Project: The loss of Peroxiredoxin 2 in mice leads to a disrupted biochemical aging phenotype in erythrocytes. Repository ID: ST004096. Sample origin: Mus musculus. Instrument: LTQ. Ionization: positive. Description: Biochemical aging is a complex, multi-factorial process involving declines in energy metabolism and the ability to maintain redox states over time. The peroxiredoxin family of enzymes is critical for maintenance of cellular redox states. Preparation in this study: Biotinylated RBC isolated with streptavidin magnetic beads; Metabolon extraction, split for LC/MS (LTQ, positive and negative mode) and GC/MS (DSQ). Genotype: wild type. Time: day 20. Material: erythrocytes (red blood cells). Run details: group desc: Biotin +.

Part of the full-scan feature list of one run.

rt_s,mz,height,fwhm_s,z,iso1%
205,341.2,1.2e4,3,-,-
205,343.3,9.9e3,3,-,-
205,439.3,1.1e4,6,-,-
205,608.3,4.9e4,2,1,32
205,192.1,4.2e4,3,-,-
205,812.0,1.2e4,13,-,-
205,291.1,1.1e4,5,-,-
206,411.8,4.7e4,4,-,-
206,146.1,3.0e4,4,-,-
206,378.0,4.4e4,2,-,-
206,383.3,2.1e4,4,-,-
206,379.0,2.1e4,2,1,30
206,622.4,1.7e4,2,1,45
206,376.7,1.3e4,2,-,-
206,361.3,1.1e4,2,-,-
206,294.1,9.8e3,15,-,-
207,252.1,9.9e3,8,-,-
207,157.1,3.7e4,35,-,-
207,159.1,3.0e4,8,-,-
207,811.0,2.8e4,9,-,-
207,393.1,1.0e4,5,-,-
207,392.2,1.0e4,9,-,-
208,284.2,1.2e4,6,-,-
208,175.0,3.9e4,35,-,-
208,176.1,3.9e4,8,-,-
208,190.1,2.6e4,21,-,-
208,805.6,1.1e4,4,-,-
209,187.1,3.3e4,47,-,-
209,177.0,3.2e4,21,-,-
209,258.1,1.1e4,8,-,-
209,128.2,1.6e4,18,-,-
209,413.3,1.2e4,4,-,-
210,464.1,4.5e4,3,1,24
210,441.2,2.0e4,2,-,-
210,453.3,1.4e4,7,-,-
210,470.1,1.1e4,3,1,49
211,410.8,4.4e4,5,-,-
211,652.3,2.9e4,2,1,33
211,335.2,2.6e4,2,-,-
211,257.1,1.3e4,35,-,-
